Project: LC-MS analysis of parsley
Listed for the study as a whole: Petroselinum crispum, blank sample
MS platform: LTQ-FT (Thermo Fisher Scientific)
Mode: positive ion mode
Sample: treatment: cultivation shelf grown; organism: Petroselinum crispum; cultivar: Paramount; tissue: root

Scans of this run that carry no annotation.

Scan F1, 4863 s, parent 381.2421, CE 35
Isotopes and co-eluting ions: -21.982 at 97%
171.0757 [2]
179.1958 [2]
197.0224 [1]
208.9514 [1]
213.0266 [1]
249.2867 [2]
254.2006 [1]
277.7447 [1]
279.1318 [1]
280.2301 [1]
295.2118 [2]
307.2194 [2]
321.3792 [3]
323.1198 [8]
335.3796 [5]
337.3768 [2]
340.1116 [3]
345.3526 [2]
358.0715 [1]
359.9524 [2]
362.2768 [10]
363.3111 [100]
364.3541 [2]
371.8559 [4]

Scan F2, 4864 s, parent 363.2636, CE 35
137.0053 [2]
149.1543 [2]
167.0281 [2]
173.0867 [1]
203.1002 [1]
217.2467 [2]
221.1751 [14]
245.1797 [6]
263.2078 [41]
265.1533 [2]
275.1892 [1]
280.2415 [100]
290.2694 [1]
305.3650 [2]
317.1903 [2]
318.2972 [2]
320.2785 [15]
328.2592 [1]
331.3946 [3]
335.3506 [1]
344.2530 [2]
345.2640 [28]
346.3055 [21]

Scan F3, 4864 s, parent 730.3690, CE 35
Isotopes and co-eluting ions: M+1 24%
382.1390 [2]
423.4534 [3]
434.9442 [2]
539.4835 [3]
541.3325 [2]
547.2918 [5]
566.2904 [7]
569.3931 [15]
583.4890 [7]
596.6486 [3]
599.2994 [3]
600.3054 [2]
601.3039 [6]
604.1553 [4]
630.6240 [4]
632.2595 [3]
655.3299 [6]
669.5711 [3]
671.6320 [3]
679.8919 [3]
682.7927 [4]
684.6497 [3]
687.9373 [3]
692.0529 [2]
698.3707 [100]
706.9611 [7]
711.4719 [5]
712.5236 [13]

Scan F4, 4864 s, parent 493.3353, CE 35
249.3098 [14]
263.2421 [14]
265.2067 [20]
321.1321 [15]
333.3297 [16]
340.3787 [18]
348.6833 [12]
351.1379 [13]
353.9547 [19]
359.1687 [11]
391.3014 [13]
392.2265 [19]
395.2703 [22]
405.4662 [24]
431.3870 [16]
433.2536 [41]
435.3764 [42]
447.4189 [26]
449.3341 [25]
455.5460 [13]
463.3698 [19]
464.5244 [18]
470.3037 [13]
474.4393 [22]
475.4057 [100]
476.3484 [19]
483.9242 [33]
484.6633 [14]

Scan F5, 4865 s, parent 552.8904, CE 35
286.2536 [7]
305.2124 [6]
306.1547 [7]
310.1688 [7]
335.2740 [6]
338.2065 [5]
346.9515 [9]
362.2963 [6]
374.2836 [17]
403.4260 [7]
404.3384 [25]
405.2867 [100]
406.4803 [16]
408.8531 [7]
421.3457 [7]
451.5198 [5]
472.0958 [8]
477.3286 [22]
495.6967 [7]
506.4973 [11]
507.4357 [15]
508.4109 [7]
510.7066 [7]
516.0954 [5]
517.3045 [6]
534.4079 [59]
535.4134 [41]
543.4518 [7]

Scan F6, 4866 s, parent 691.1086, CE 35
287.0316 [11]
326.1270 [7]
388.8344 [7]
426.2883 [9]
437.4379 [8]
446.5144 [8]
450.9169 [17]
460.6703 [8]
467.4518 [6]
509.3425 [7]
535.9965 [15]
546.5984 [10]
562.6125 [8]
577.1971 [7]
586.3445 [6]
592.4870 [7]
595.5325 [8]
596.7278 [7]
603.4432 [19]
606.5295 [7]
630.9885 [7]
633.2816 [10]
644.3395 [12]
656.3802 [10]
658.6478 [11]
672.5596 [100]
673.4389 [68]
681.6388 [8]

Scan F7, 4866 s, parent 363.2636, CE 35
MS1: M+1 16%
166.9821 [2]
203.1419 [1]
217.2127 [2]
221.1210 [19]
227.9658 [1]
235.1954 [2]
238.1999 [2]
245.0647 [5]
247.2482 [2]
263.2297 [49]
280.1801 [100]
282.8248 [1]
305.2715 [2]
307.1944 [2]
316.3450 [2]
317.2828 [2]
318.3050 [3]
319.1780 [1]
320.2541 [19]
331.3904 [6]
333.8196 [2]
334.7388 [1]
335.3505 [2]
344.3946 [4]
345.2728 [30]
346.3486 [24]
354.0475 [2]
354.7788 [2]

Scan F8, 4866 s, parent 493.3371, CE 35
219.0662 [10]
235.2323 [12]
279.2413 [18]
355.2867 [9]
363.4301 [9]
364.0752 [10]
379.2340 [12]
383.3334 [13]
391.3660 [17]
403.3993 [12]
405.4934 [20]
421.3940 [9]
428.4222 [16]
430.3965 [14]
431.3061 [11]
433.3457 [40]
435.2733 [24]
446.9490 [41]
448.7134 [10]
449.4526 [18]
452.0136 [9]
461.1519 [16]
464.8390 [13]
465.7557 [17]
474.4524 [16]
475.3495 [100]
476.6761 [19]
483.9126 [37]

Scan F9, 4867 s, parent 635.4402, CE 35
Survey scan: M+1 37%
409.3043 [10]
423.4620 [2]
585.4550 [34]
602.7027 [4]
603.4103 [8]
617.4676 [100]

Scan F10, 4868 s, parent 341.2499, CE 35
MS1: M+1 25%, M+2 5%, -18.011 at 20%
109.1123 [2]
121.0885 [3]
123.0705 [1]
135.1507 [4]
146.9088 [1]
149.1186 [2]
157.0089 [1]
161.0831 [3]
173.1134 [1]
175.0640 [1]
189.1535 [2]
203.1823 [1]
205.0491 [1]
217.1390 [2]
231.2156 [2]
245.2632 [2]
299.2358 [2]
305.3718 [3]
313.3579 [1]
323.3063 [100]

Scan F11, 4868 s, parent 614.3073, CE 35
254.2551 [11]
261.2877 [12]
295.1433 [13]
313.3263 [17]
337.3000 [12]
346.3711 [13]
383.1898 [16]
393.3998 [21]
397.1971 [12]
438.7624 [18]
453.3646 [12]
455.6543 [12]
461.3194 [19]
539.6429 [19]
540.7393 [18]
549.5870 [13]
553.4211 [20]
556.1305 [14]
564.9780 [16]
567.6258 [12]
570.2598 [18]
577.9301 [29]
581.5168 [11]
586.6968 [15]
591.8229 [13]
595.2640 [69]
596.4383 [100]
604.9042 [19]

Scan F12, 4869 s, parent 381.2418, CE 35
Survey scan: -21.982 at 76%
179.1418 [1]
193.1335 [1]
195.1003 [1]
209.2354 [1]
225.0684 [2]
237.2380 [1]
253.3016 [1]
263.1804 [1]
277.1423 [2]
281.2463 [2]
291.2216 [2]
307.3811 [2]
319.3790 [5]
321.3074 [4]
323.2726 [5]
333.2197 [1]
335.2382 [6]
337.3303 [2]
339.2990 [1]
340.2196 [7]
345.3430 [2]
349.2458 [1]
352.3625 [1]
353.2485 [2]
362.3332 [10]
363.3174 [100]
370.9611 [2]
372.0437 [2]

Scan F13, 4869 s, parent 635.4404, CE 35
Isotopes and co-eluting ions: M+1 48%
195.1005 [1]
409.3336 [10]
585.5073 [32]
602.6899 [3]
603.4527 [9]
617.4213 [100]

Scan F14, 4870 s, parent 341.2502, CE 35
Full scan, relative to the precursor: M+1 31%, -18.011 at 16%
107.0716 [1]
109.1040 [2]
121.0313 [3]
122.9573 [1]
135.0730 [4]
146.9729 [1]
149.0648 [2]
161.1107 [2]
173.0681 [1]
175.0928 [1]
203.2368 [1]
205.0782 [1]
217.2048 [2]
231.1519 [2]
245.2483 [1]
247.2307 [4]
299.2988 [1]
305.2505 [3]
323.2773 [100]

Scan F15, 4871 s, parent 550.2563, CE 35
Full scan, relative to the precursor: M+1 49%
179.1064 [2]
318.3174 [2]
403.3376 [100]
420.3371 [2]
421.2233 [7]
444.3074 [1]
475.2982 [9]
487.1517 [1]
489.5417 [1]
518.5834 [1]
527.1137 [1]
531.3935 [3]
532.3106 [5]
532.9271 [1]
533.5690 [1]
540.7928 [2]

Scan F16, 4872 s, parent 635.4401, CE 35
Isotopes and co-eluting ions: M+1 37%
195.1786 [1]
409.2893 [7]
410.4293 [2]
425.4683 [2]
576.5112 [1]
585.5093 [23]
586.5699 [10]
603.3806 [10]
604.3434 [3]
617.4614 [100]
618.4377 [38]

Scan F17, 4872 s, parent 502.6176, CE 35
249.2097 [13]
307.2345 [12]
343.3704 [10]
366.3268 [15]
374.2877 [22]
385.1309 [10]
417.2554 [21]
421.4042 [18]
428.4639 [15]
429.6634 [28]
438.4345 [32]
441.3843 [11]
443.4106 [35]
444.4672 [38]
445.5302 [14]
446.3473 [15]
447.7029 [21]
456.4724 [30]
458.3166 [23]
459.4406 [20]
467.1404 [27]
470.3418 [100]
474.4793 [16]
476.2172 [10]
484.4921 [95]
485.3203 [49]
486.2576 [14]
493.3117 [29]

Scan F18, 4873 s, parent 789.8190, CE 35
238.1342 [12]
369.0810 [14]
371.1273 [11]
381.2062 [13]
384.2924 [17]
442.8231 [14]
445.3669 [13]
505.5815 [20]
541.6338 [10]
559.5721 [16]
561.6235 [14]
605.4341 [14]
611.5001 [16]
612.4825 [16]
615.2375 [14]
629.6048 [14]
646.4850 [22]
649.4227 [11]
660.5590 [24]
690.8582 [11]
702.2552 [12]
708.3290 [11]
730.6873 [14]
743.0766 [24]
745.4416 [14]
753.2360 [30]
771.5794 [100]
772.6619 [45]

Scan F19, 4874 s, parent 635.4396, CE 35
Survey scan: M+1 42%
409.3607 [7]
410.3786 [2]
425.2644 [3]
576.4946 [2]
585.4621 [18]
586.5002 [8]
603.4034 [7]
604.4609 [3]
617.5027 [100]
618.4627 [37]

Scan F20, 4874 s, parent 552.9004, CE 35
276.0365 [4]
281.0853 [4]
328.2375 [4]
331.9933 [4]
337.3107 [4]
352.7315 [4]
374.3036 [71]
393.3643 [4]
404.0311 [9]
405.2538 [46]
406.0789 [12]
407.7296 [5]
424.4075 [4]
448.3286 [3]
455.3484 [4]
462.1876 [4]
464.3273 [4]
469.9762 [5]
477.2776 [4]
480.0463 [6]
492.4872 [6]
506.1729 [49]
507.4083 [6]
520.5212 [3]
521.4140 [6]
534.2363 [100]
535.3032 [27]
536.4919 [4]

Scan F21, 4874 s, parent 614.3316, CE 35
320.3346 [11]
351.0419 [14]
381.3680 [18]
385.2859 [11]
410.4296 [11]
419.1132 [10]
423.4110 [11]
467.2578 [13]
478.4219 [14]
486.5117 [12]
509.5009 [17]
515.4477 [14]
525.5605 [11]
532.9669 [14]
537.1829 [10]
551.3145 [10]
553.5315 [13]
557.8323 [57]
567.4379 [44]
569.5306 [18]
570.2796 [13]
578.4752 [19]
581.5223 [51]
582.5745 [19]
583.4913 [12]
595.5911 [100]
596.4781 [70]
604.7706 [17]

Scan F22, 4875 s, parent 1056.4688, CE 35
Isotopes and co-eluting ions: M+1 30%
383.4134 [7]
404.2546 [7]
418.1365 [11]
491.5132 [12]
547.4148 [5]
599.3157 [7]
617.3411 [18]
630.6835 [6]
635.4375 [14]
651.1825 [7]
669.2380 [8]
746.4579 [14]
762.2444 [5]
763.1783 [6]
764.4915 [17]
783.5533 [5]
802.2172 [5]
873.6893 [7]
891.7153 [23]
909.5419 [41]
926.6692 [11]
927.5541 [43]
939.7607 [9]
993.6364 [10]
994.4733 [15]
1020.7406 [29]
1037.6702 [45]
1038.5253 [100]

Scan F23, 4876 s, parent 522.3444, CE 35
184.0435 [100]
185.0593 [38]
186.0472 [24]
213.1667 [3]
258.1476 [1]
337.4076 [1]
356.7454 [1]
486.2065 [1]
502.5330 [4]
503.5041 [34]
504.4940 [88]

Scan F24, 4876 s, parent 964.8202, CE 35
348.2803 [28]
376.4286 [23]
411.2718 [32]
451.3408 [81]
521.6959 [36]
534.7293 [22]
574.4612 [31]
619.1411 [97]
630.3123 [13]
636.3499 [20]
676.3011 [37]
723.5297 [20]
750.4822 [15]
772.5439 [16]
799.2448 [14]
802.2635 [34]
817.4549 [36]
835.8574 [20]
889.3015 [13]
907.5803 [31]
918.2713 [60]
920.3950 [38]
930.7975 [35]
935.4941 [51]
941.8587 [58]
943.2300 [24]
946.5522 [100]
947.6948 [22]

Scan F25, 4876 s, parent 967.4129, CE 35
361.3900 [17]
436.3981 [19]
517.3375 [16]
534.6320 [23]
541.6860 [21]
558.4484 [27]
592.6285 [21]
612.6393 [31]
616.4500 [25]
647.4507 [16]
680.2248 [23]
768.3409 [41]
784.3354 [25]
804.0342 [29]
810.3319 [34]
819.4536 [49]
820.3618 [52]
836.7119 [32]
837.6943 [60]
871.3485 [41]
888.7103 [23]
891.3807 [24]
892.3483 [47]
893.5433 [33]
905.1505 [42]
918.5165 [32]
922.8867 [100]
949.3049 [71]

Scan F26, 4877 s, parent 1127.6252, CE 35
428.3479 [20]
429.2632 [29]
518.4263 [60]
558.3902 [41]
748.3085 [39]
785.4620 [25]
794.2523 [55]
812.8967 [17]
837.5934 [39]
897.7751 [13]
929.5662 [35]
979.5416 [16]
998.6366 [33]
1002.3911 [23]
1028.8174 [73]
1037.4033 [41]
1056.4285 [12]
1061.3568 [29]
1067.9856 [27]
1083.8418 [100]
1108.6639 [25]
1110.1238 [69]

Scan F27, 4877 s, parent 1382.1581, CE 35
762.0593 [34]
785.6948 [38]
1110.9441 [100]
1123.1903 [79]
1143.4871 [35]
1145.8656 [35]
1297.2915 [88]
1321.4326 [64]
1335.9823 [50]
1337.3975 [66]
1363.2632 [85]

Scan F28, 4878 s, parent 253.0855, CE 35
109.0304 [5]
113.1393 [3]
123.1099 [6]
129.0359 [13]
132.9641 [2]
137.0609 [5]
140.9697 [3]
147.0134 [3]
150.9923 [100]
152.1709 [8]
164.8935 [6]
167.1968 [3]
169.0412 [5]
175.0313 [3]
179.1344 [4]
181.9938 [3]
185.1694 [4]
189.0704 [4]
195.2255 [9]
197.1029 [11]
206.9618 [5]
209.1359 [6]
211.1416 [8]
217.1591 [14]
225.1335 [18]
234.2048 [3]
235.2167 [68]
238.1915 [15]

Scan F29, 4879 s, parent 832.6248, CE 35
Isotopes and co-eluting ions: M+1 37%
337.3390 [1]
419.3386 [8]
478.2849 [3]
496.4495 [100]
782.3818 [1]
786.5835 [1]
814.5805 [2]

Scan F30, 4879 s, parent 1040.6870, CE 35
501.8555 [6]
502.4908 [39]
503.5061 [8]
520.3412 [100]
521.3058 [23]
534.2834 [5]
703.3574 [10]
704.0516 [5]
764.2280 [3]
865.4642 [1]
893.4379 [5]
937.3297 [1]
945.5177 [1]
980.4749 [1]
1004.1580 [1]
1022.6444 [3]

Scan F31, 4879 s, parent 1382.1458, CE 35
657.6545 [19]
678.2004 [23]
862.9603 [45]
1347.8101 [54]
1363.5950 [100]

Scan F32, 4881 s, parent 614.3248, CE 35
293.2445 [7]
295.2523 [5]
307.2440 [10]
311.2898 [5]
339.3024 [6]
383.2761 [6]
396.4594 [10]
419.2210 [6]
425.4886 [7]
443.3154 [9]
447.9242 [8]
468.4791 [6]
539.6511 [17]
542.7188 [5]
548.8390 [10]
551.2983 [5]
554.3975 [6]
556.3981 [5]
557.5599 [12]
576.5844 [5]
577.4944 [24]
578.4210 [7]
581.3652 [18]
582.3524 [16]
595.4727 [100]
596.4457 [36]
597.2410 [10]
605.0554 [9]

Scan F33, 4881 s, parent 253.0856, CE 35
103.0048 [3]
129.0576 [10]
132.9860 [3]
137.0528 [3]
150.9737 [100]
151.9580 [10]
161.0427 [5]
163.0731 [4]
164.9676 [4]
166.1379 [4]
167.1067 [4]
177.0349 [7]
179.1561 [4]
182.1269 [3]
189.2384 [3]
193.0178 [3]
195.0669 [9]
197.1881 [17]
207.1136 [6]
209.1620 [4]
210.0839 [4]
211.2560 [6]
217.1846 [19]
224.0362 [3]
225.2072 [20]
235.1862 [49]
237.2551 [3]
238.0744 [21]

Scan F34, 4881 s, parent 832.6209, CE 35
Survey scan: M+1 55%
419.4593 [6]
478.3822 [2]
496.4646 [100]
814.6390 [2]

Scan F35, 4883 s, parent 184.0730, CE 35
60.0691 [12]
71.0618 [2]
85.9694 [100]
104.1103 [1]
124.9146 [29]
142.0252 [1]
148.0391 [1]
165.9622 [7]

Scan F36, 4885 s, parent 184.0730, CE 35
59.9826 [14]
70.9123 [4]
86.0107 [100]
103.9799 [2]
124.9439 [26]
166.0709 [6]

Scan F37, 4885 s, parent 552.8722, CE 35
308.1188 [20]
354.1537 [14]
355.2589 [24]
356.6998 [16]
360.2862 [10]
374.1889 [57]
381.3026 [12]
383.9504 [14]
385.3335 [28]
402.8644 [43]
404.3594 [17]
405.3888 [98]
414.2324 [13]
423.2919 [22]
464.3369 [14]
477.4114 [12]
479.1951 [14]
489.7010 [15]
492.5129 [18]
494.8616 [12]
506.3109 [100]
507.3191 [16]
508.4285 [16]
516.1209 [21]
522.6754 [27]
534.2811 [57]
535.5963 [36]
544.1340 [22]

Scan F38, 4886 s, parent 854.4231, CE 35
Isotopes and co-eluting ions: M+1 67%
369.0314 [1]
497.4208 [2]
529.4025 [2]
533.1150 [2]
547.3513 [20]
553.5836 [3]
579.5650 [1]
622.4277 [3]
633.4839 [2]
675.6693 [3]
689.7537 [2]
690.8508 [1]
692.8266 [3]
693.5294 [36]
707.4489 [9]
708.3297 [3]
724.8560 [2]
725.4767 [26]
771.6089 [2]
779.6636 [14]
791.5839 [2]
804.5709 [7]
810.5631 [2]
822.6922 [5]
825.1414 [1]
835.8009 [9]
836.5492 [100]
837.6503 [2]

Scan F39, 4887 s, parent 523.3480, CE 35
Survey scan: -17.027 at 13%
184.0135 [100]
185.0592 [41]
186.0804 [48]
187.1022 [7]
213.1706 [5]
250.0889 [1]
337.2809 [1]
462.7051 [1]
477.1000 [2]
491.6773 [2]
493.7279 [1]
495.0097 [2]
502.5012 [4]
504.5099 [71]
505.4494 [65]

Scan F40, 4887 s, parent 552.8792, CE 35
161.1697 [15]
232.2312 [23]
233.1427 [8]
275.1387 [14]
279.2194 [18]
301.2057 [8]
341.8992 [11]
354.3394 [7]
364.2579 [19]
368.1215 [11]
374.3684 [17]
390.8499 [11]
401.8474 [14]
405.3196 [100]
406.3716 [10]
451.3095 [8]
453.2751 [28]
468.7715 [8]
480.4002 [11]
481.3768 [20]
491.3430 [11]
492.4749 [9]
494.4839 [7]
506.4248 [20]
518.3120 [12]
534.4001 [98]
535.3007 [33]
536.6080 [12]

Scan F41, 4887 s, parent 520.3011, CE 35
184.0995 [100]
502.4716 [65]

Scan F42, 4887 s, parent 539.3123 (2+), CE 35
240.1190 [81]
273.5018 [6]
295.2330 [7]
304.1533 [7]
337.2291 [32]
367.1110 [11]
371.4405 [59]
373.1965 [6]
455.1088 [8]
457.5610 [8]
473.8839 [21]
479.2419 [17]
499.2021 [10]
502.5168 [47]
503.4316 [24]
509.9727 [100]
520.6961 [28]
521.4239 [33]
524.1601 [8]
530.2979 [14]
558.4274 [22]
638.2657 [16]
682.4819 [17]
779.4891 [9]
838.6696 [27]
839.8899 [10]
974.5886 [68]
975.4728 [26]

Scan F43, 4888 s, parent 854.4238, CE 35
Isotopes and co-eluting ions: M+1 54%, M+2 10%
505.4583 [2]
525.5646 [1]
529.4724 [3]
539.9891 [2]
540.6248 [1]
547.2568 [23]
553.5735 [2]
567.2649 [1]
579.3232 [1]
605.5034 [1]
615.5548 [2]
622.3098 [2]
633.5886 [2]
675.4234 [6]
693.5141 [47]
707.3907 [18]
708.5359 [2]
725.4258 [34]
729.6490 [1]
760.7360 [1]
778.9661 [2]
779.5769 [13]
793.7885 [1]
804.5411 [7]
818.5243 [1]
822.4813 [4]
835.9915 [22]
836.6457 [100]

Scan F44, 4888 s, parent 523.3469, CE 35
184.0529 [100]
185.0102 [49]
186.0574 [62]
187.1128 [11]
213.2036 [3]
315.0810 [1]
327.2202 [1]
333.1434 [1]
393.4680 [1]
409.4135 [1]
412.8967 [1]
423.0928 [2]
459.0302 [2]
477.0558 [2]
502.4052 [3]
503.4513 [9]
504.5187 [69]
505.4636 [98]
506.3980 [1]

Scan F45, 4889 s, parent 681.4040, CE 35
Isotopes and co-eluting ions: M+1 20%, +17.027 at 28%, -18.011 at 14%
244.3074 [11]
295.3071 [10]
301.1869 [42]
322.3730 [13]
377.3609 [12]
414.7234 [10]
434.7606 [23]
477.2927 [11]
481.4146 [14]
508.4780 [18]
509.4933 [18]
525.6350 [12]
545.9335 [11]
549.0501 [20]
551.2075 [14]
552.4517 [23]
559.0211 [11]
568.1341 [13]
575.2980 [29]
578.2018 [12]
581.4916 [14]
607.2560 [13]
610.7792 [15]
635.5333 [27]
649.4011 [24]
662.4467 [22]
663.3481 [100]
664.8514 [10]

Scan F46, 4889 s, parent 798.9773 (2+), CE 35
371.3073 [4]
439.4786 [3]
502.4866 [7]
509.9439 [4]
539.4531 [100]
541.5552 [2]
558.3029 [3]
562.4583 [2]
630.8959 [3]
651.5021 [12]
661.0620 [2]
669.4537 [6]
719.7433 [4]
752.9503 [2]
754.7195 [2]
767.1050 [2]
767.9302 [4]
775.3312 [3]
780.4887 [23]
781.4728 [4]
838.4041 [2]
915.6161 [2]
974.5622 [20]
988.6362 [2]
1018.5057 [2]
1063.5651 [2]
1493.7742 [53]
1494.7874 [14]

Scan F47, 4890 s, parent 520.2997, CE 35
183.9904 [100]
502.5143 [66]

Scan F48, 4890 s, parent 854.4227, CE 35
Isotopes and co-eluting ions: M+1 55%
378.4110 [1]
529.2741 [1]
547.3958 [19]
548.4375 [7]
553.4969 [1]
579.1320 [1]
580.5195 [1]
622.6166 [3]
623.4036 [1]
674.9036 [1]
675.5245 [3]
693.5211 [33]
694.5967 [16]
707.4938 [16]
708.4653 [12]
725.3201 [24]
726.4244 [14]
760.9854 [2]
779.5582 [14]
780.5689 [5]
804.6082 [4]
805.8137 [1]
810.8052 [2]
819.4695 [1]
822.5103 [2]
836.5141 [100]
837.5394 [39]

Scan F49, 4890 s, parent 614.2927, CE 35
239.1444 [5]
253.8339 [6]
279.0423 [6]
351.3166 [9]
371.3036 [8]
421.4419 [5]
429.0132 [5]
447.0324 [10]
453.4219 [8]
460.3575 [6]
481.0640 [6]
504.1174 [8]
515.4018 [6]
525.5034 [8]
527.4824 [5]
541.1253 [7]
549.6982 [7]
553.3821 [17]
560.9233 [7]
567.5762 [12]
569.4852 [6]
576.0310 [6]
577.4133 [28]
581.3624 [27]
582.8162 [8]
595.5659 [100]
596.4995 [31]
597.2180 [12]

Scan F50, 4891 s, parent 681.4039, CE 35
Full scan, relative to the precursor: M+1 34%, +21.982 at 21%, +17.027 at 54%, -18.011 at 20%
222.9330 [17]
301.2054 [77]
323.3436 [23]
331.8855 [16]
339.2526 [14]
431.3025 [24]
433.1737 [16]
471.2131 [17]
491.4294 [26]
523.6492 [18]
525.3654 [30]
535.5289 [26]
549.4861 [14]
553.7155 [19]
558.3001 [22]
574.1819 [20]
579.4928 [18]
621.7260 [34]
629.3245 [60]
631.5576 [16]
635.4634 [14]
645.4276 [18]
648.6197 [25]
649.8005 [21]
657.7631 [20]
662.6441 [100]
663.5025 [94]
666.9655 [15]

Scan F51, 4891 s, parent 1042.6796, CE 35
443.4763 [1]
445.3651 [1]
502.3600 [27]
503.3882 [39]
504.4537 [25]
505.5133 [1]
520.4143 [71]
521.4042 [100]
522.4380 [82]
523.4684 [4]
534.3114 [2]
535.4551 [8]
536.4340 [4]
645.4331 [1]
686.7388 [1]
703.3484 [7]
704.5803 [14]
705.3562 [16]
706.2602 [2]
950.8402 [2]
967.6814 [2]
982.3831 [6]
983.2245 [1]
